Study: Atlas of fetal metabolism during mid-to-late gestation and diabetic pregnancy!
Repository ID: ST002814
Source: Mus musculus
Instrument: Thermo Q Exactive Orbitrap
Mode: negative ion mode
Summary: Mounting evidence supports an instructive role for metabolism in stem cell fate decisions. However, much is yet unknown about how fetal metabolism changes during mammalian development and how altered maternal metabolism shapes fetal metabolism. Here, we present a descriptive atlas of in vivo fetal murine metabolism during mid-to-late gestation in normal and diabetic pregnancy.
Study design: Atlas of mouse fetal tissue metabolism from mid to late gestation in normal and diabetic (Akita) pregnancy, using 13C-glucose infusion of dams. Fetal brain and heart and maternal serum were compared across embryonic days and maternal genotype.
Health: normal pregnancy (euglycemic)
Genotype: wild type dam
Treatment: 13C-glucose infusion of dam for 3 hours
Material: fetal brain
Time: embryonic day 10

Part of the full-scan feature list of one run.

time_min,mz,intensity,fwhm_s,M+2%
1.40,885.5474,2.3e6,18,22
1.40,810.5270,5.1e5,18,26
1.40,128.9955,4.1e5,384,-
1.44,697.2896,4.4e6,20,10
1.44,883.5323,1.6e6,20,-
1.44,971.5702,9.9e5,12,-
1.44,764.5213,6.9e5,20,88
1.44,834.5274,6.1e5,18,-
1.44,857.5162,4.8e5,12,-
1.44,868.5680,4.8e5,34,-
1.44,760.5125,4.5e5,12,-
1.44,747.5162,3.7e5,18,-
1.44,786.5281,3.6e5,14,-
1.44,722.5118,3.6e5,23,-
1.44,738.5061,3.4e5,29,-
1.44,748.5253,3.4e5,14,-
1.49,339.1988,1.2e7,22,4
1.49,792.5376,2.0e6,37,-
1.49,165.0395,1.8e6,31,-
1.49,485.3181,1.6e6,26,-
1.49,239.0589,1.6e6,23,-
1.49,485.2443,1.3e6,26,-
1.49,653.2996,1.3e6,26,-
1.49,485.2521,1.1e6,23,-
1.49,485.5632,1.1e6,29,-
1.49,313.0778,1.0e6,20,14
1.49,353.2145,9.3e5,23,-
1.49,367.2302,9.2e5,26,-
1.49,842.5528,8.2e5,34,-
1.49,844.5665,7.0e5,34,-
1.49,485.2337,6.9e5,26,-
1.49,121.3210,6.1e5,23,-
1.49,816.5370,5.0e5,31,-
1.49,846.5841,4.9e5,40,29
1.49,485.2237,4.3e5,20,-
1.49,485.3504,4.3e5,17,-
1.49,870.5834,3.3e5,34,-
1.49,547.2462,3.2e5,11,-
1.49,547.6195,2.9e5,29,-
1.49,485.4094,2.8e5,22,-
1.54,485.2810,2.5e8,23,6
1.54,283.2635,1.4e8,25,2
1.54,547.2813,8.1e7,20,7
1.54,325.1834,1.5e7,22,4
1.54,311.1679,1.1e7,22,4
1.54,357.3001,4.1e6,28,4
1.54,297.1522,3.9e6,17,6
1.54,281.2485,2.7e6,22,27
1.54,818.5535,1.6e6,31,-
1.54,384.3111,1.4e6,28,-
1.54,401.2897,1.1e6,28,-
1.54,255.2461,1.0e6,17,-
1.54,308.2950,9.3e5,25,-
1.54,253.2168,8.1e5,20,54
1.54,470.2555,8.1e5,26,-
1.54,485.0059,7.7e5,20,-
1.54,469.2476,7.7e5,17,-
1.54,794.5515,7.7e5,40,20
1.54,790.5210,5.9e5,28,-
1.54,279.2327,5.1e5,22,-
1.54,335.1857,3.8e5,20,-
1.54,866.5529,3.2e5,34,-
1.54,431.3366,3.1e5,20,-
1.54,70.8159,3.1e5,25,-
1.54,546.9490,2.9e5,22,-
1.54,280.3260,2.9e5,25,-
1.58,255.2322,1.8e8,22,1
1.58,227.2008,1.0e8,17,1
1.58,449.1489,6.2e6,20,4
1.58,447.1331,5.4e6,20,-
1.58,265.1473,4.5e6,20,5
1.58,241.2165,1.9e6,20,-
1.58,297.2426,1.7e6,20,8
1.58,329.2688,1.6e6,25,-
1.58,269.2482,1.6e6,22,-
1.58,299.2584,1.4e6,22,-
1.58,280.3134,1.3e6,31,-
1.58,336.3263,1.3e6,28,-
1.58,213.1849,1.1e6,17,-
1.58,485.3988,9.0e5,22,-
1.58,421.2252,8.7e5,22,-
1.58,400.3055,8.7e5,25,-
1.58,484.9906,8.3e5,23,-
1.58,298.2378,6.6e5,22,-
1.58,326.2690,5.8e5,22,-
1.58,283.1337,5.4e5,28,-
1.58,483.2748,4.3e5,17,-
1.58,485.2126,3.4e5,14,-
1.58,283.1987,3.2e5,20,-
1.58,485.1395,2.9e5,22,-
1.58,303.2324,2.8e5,20,-
1.58,381.2458,2.8e5,25,-
1.63,280.2639,2.0e8,28,2
1.63,199.1692,3.0e7,14,-
1.63,278.2483,2.5e7,25,5
1.63,282.2795,6.7e6,31,3
1.63,385.1775,3.9e6,23,7
1.63,342.2639,2.9e6,25,-
1.63,205.1587,2.9e6,23,-
1.63,296.2586,2.0e6,20,-
